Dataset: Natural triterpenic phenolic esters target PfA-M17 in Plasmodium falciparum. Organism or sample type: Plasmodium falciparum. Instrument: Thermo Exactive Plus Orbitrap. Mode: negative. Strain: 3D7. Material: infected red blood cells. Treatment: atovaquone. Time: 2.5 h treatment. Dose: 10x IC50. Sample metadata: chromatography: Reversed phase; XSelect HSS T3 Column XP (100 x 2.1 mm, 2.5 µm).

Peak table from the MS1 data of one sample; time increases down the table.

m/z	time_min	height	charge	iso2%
436.306	19.64	7.1e5	-	-
357.191	19.64	6.9e5	-	-
573.389	19.64	6.8e5	-	-
331.223	19.64	6.8e5	-	-
489.332	19.64	6.5e5	-	-
387.249	19.64	6.1e5	-	-
276.196	19.64	5.0e5	-	-
523.374	19.64	4.8e5	-	-
509.358	19.65	2.0e6	1	-
575.405	19.65	1.9e6	1	-
577.421	19.65	1.7e6	1	-
386.254	19.65	1.6e6	1	-
589.421	19.65	1.3e6	-	-
565.421	19.65	1.3e6	1	-
424.306	19.65	1.2e6	1	-
474.390	19.65	1.2e6	1	-
477.332	19.65	9.4e5	-	-
450.346	19.65	8.7e5	-	-
430.299	19.65	8.3e5	-	-
567.473	19.65	6.2e5	-	-
579.473	19.65	6.1e5	-	-
343.226	19.66	9.1e5	-	-
542.478	19.67	5.6e5	-	-
704.556	19.68	1.2e6	1	-
692.556	19.68	1.1e6	1	-
473.217	19.68	1.1e6	1	-
667.488	19.68	5.0e5	-	-
595.504	19.69	3.8e6	1	-
626.546	19.69	3.2e6	1	-
597.520	19.69	3.1e6	1	-
510.226	19.69	2.7e6	1	-
338.233	19.69	1.6e6	1	-
611.535	19.69	1.5e6	1	-
290.175	19.69	1.5e6	-	-
636.530	19.69	1.2e6	1	-
593.525	19.69	1.2e6	1	-
373.225	19.69	1.1e6	-	-
555.473	19.69	1.1e6	1	-
664.561	19.69	1.1e6	1	-
336.254	19.69	1.0e6	-	-
680.593	19.69	9.8e5	1	-
696.588	19.69	8.4e5	1	-
408.308	19.69	8.3e5	-	-
662.582	19.69	7.8e5	-	-
438.285	19.69	7.4e5	-	-
350.280	19.69	6.7e5	-	-
741.682	19.69	6.1e5	-	-
553.421	19.69	5.3e5	-	-
635.535	19.69	5.1e5	-	-
951.253	19.69	4.8e5	-	-
286.201	19.70	3.0e6	1	-
432.330	19.70	3.0e6	1	-
402.338	19.70	9.9e5	-	-
485.431	19.70	8.7e5	-	-
625.514	19.70	8.0e5	1	-
585.520	19.70	7.9e5	-	-
576.509	19.70	7.1e5	-	-
573.483	19.70	6.3e5	-	-
678.577	19.70	6.1e5	-	-
553.457	19.70	5.5e5	-	-
649.551	19.70	5.5e5	-	-
624.529	19.70	5.5e5	-	-
356.243	19.71	2.2e6	1	-
326.298	19.71	1.7e6	-	-
357.311	19.71	1.5e6	-	-
386.327	19.71	8.8e5	-	-
675.600	19.71	5.3e5	-	-
636.567	19.71	5.1e5	-	-
378.228	19.71	5.0e5	-	-
638.546	19.71	5.0e5	-	-
627.530	19.71	2.7e6	1	-
439.353	19.71	2.2e6	1	-
403.272	19.71	1.5e6	-	-
362.281	19.71	1.4e6	1	27
431.333	19.71	1.3e6	-	-
304.168	19.71	8.1e5	-	-
577.494	19.71	7.1e5	-	-
329.207	19.71	6.3e5	-	-
694.572	19.71	5.6e5	-	-
326.467	19.71	5.4e5	-	-
349.225	19.72	3.0e6	-	-
373.270	19.72	2.9e6	1	-
339.228	19.72	2.4e6	1	-
328.248	19.72	1.7e6	1	-
640.562	19.72	1.5e6	1	-
389.317	19.72	1.1e6	-	-
351.222	19.72	9.4e5	-	-
336.194	19.72	7.3e5	-	-
642.541	19.72	5.7e5	-	-
664.489	19.72	4.9e5	-	-
610.550	19.72	4.7e5	-	-
311.233	19.73	2.3e6	1	-
285.217	19.73	1.6e6	-	-
421.270	19.73	1.3e6	1	-
375.249	19.73	1.0e6	-	-
321.194	19.73	6.6e5	-	-
470.395	19.73	5.8e5	-	-
581.525	19.73	5.6e5	-	-
265.180	19.73	5.4e5	-	-
314.233	19.74	2.2e6	1	-
480.343	19.74	1.1e6	1	-
290.189	19.74	5.5e5	-	-
342.264	19.75	1.2e6	-	-
343.223	19.75	6.0e5	-	-
440.337	19.75	5.6e5	-	-
346.259	19.75	5.5e5	-	-
426.322	19.75	4.9e5	-	-
396.238	19.75	4.7e5	-	-
371.254	19.76	2.7e6	-	-
608.536	19.76	2.3e6	1	-
373.233	19.76	1.4e6	1	-
319.215	19.76	6.3e5	-	-
663.505	19.76	5.3e5	-	-
317.199	19.77	3.4e6	1	35
365.280	19.77	1.2e6	1	-
401.256	19.77	9.8e5	1	32
337.213	19.77	6.7e5	-	-
338.269	19.77	5.8e5	-	-
508.374	19.78	8.1e5	1	-
369.275	19.79	4.2e6	-	-
324.254	19.79	8.1e5	-	-
411.358	19.80	2.8e6	1	-
327.228	19.80	1.2e6	-	-
447.335	19.80	5.6e5	-	-
279.243	19.81	6.6e5	-	-
265.191	19.82	3.9e6	1	-
512.405	19.82	2.9e6	1	-
313.249	19.82	2.8e6	1	-
345.239	19.82	2.5e6	1	-
471.379	19.82	5.4e5	-	-
337.249	19.83	4.3e6	1	-
341.196	19.83	2.7e6	1	-
256.227	19.83	2.5e6	1	-
365.243	19.83	2.3e6	1	-
306.184	19.83	1.1e6	-	-
557.488	19.83	9.9e5	1	-
451.353	19.83	7.9e5	-	-
514.421	19.83	7.5e5	-	-
556.431	19.83	6.4e5	-	-
596.463	19.83	5.6e5	-	-
516.400	19.83	5.1e5	-	-
642.541	19.83	4.8e5	-	-
513.389	19.84	4.3e6	1	-
525.390	19.84	2.1e6	1	-
283.191	19.84	1.9e6	1	-
511.374	19.84	1.1e6	1	-
499.374	19.84	9.1e5	1	-
528.400	19.84	5.7e5	-	-
407.267	19.84	5.0e5	-	-
336.200	19.85	4.1e6	1	-
501.390	19.85	3.9e6	1	-
515.405	19.85	3.6e6	1	-
487.410	19.85	3.5e6	1	-
291.197	19.85	2.2e6	-	-
335.204	19.85	2.2e6	-	-
405.251	19.85	1.7e6	-	-
422.290	19.85	1.3e6	1	-
369.311	19.85	1.2e6	1	-
459.343	19.85	1.2e6	1	-
568.431	19.85	1.1e6	1	-
561.389	19.85	9.7e5	-	-
389.301	19.85	8.3e5	-	-
477.353	19.85	7.8e5	-	-
530.416	19.85	7.5e5	-	-
527.369	19.85	5.4e5	-	-
554.415	19.85	5.2e5	-	-
497.395	19.85	5.0e5	-	-
570.447	19.85	4.9e5	-	-
568.468	19.85	4.9e5	-	-
503.405	19.85	3.7e6	1	-
600.458	19.85	1.8e6	1	-
584.463	19.85	1.2e6	1	-
539.405	19.85	8.9e5	-	-
598.442	19.85	8.2e5	1	-
529.384	19.85	7.3e5	-	-
397.306	19.86	3.3e6	1	-
567.436	19.86	1.9e6	1	-
526.421	19.86	1.1e6	1	-
370.278	19.86	9.4e5	-	-
325.201	19.86	8.9e5	-	-
598.479	19.86	6.0e5	-	-
586.478	19.86	6.0e5	-	-
401.337	19.87	4.1e6	1	-
308.222	19.87	1.5e6	1	-
379.259	19.87	1.3e6	1	-
439.280	19.87	7.3e5	-	-
564.437	19.87	5.2e5	-	-
617.452	19.88	3.1e6	1	-
582.447	19.88	2.9e6	1	-
388.270	19.88	1.3e6	1	-
341.280	19.88	6.0e5	-	-
489.369	19.88	5.6e5	-	-
620.461	19.88	5.4e5	-	-
494.395	19.88	5.4e5	-	-
583.431	19.89	1.5e6	1	-
383.327	19.89	1.4e6	1	-
652.489	19.89	1.2e6	1	-
250.152	19.89	6.8e5	-	-
555.436	19.89	5.6e5	-	-
619.468	19.90	1.3e6	-	-
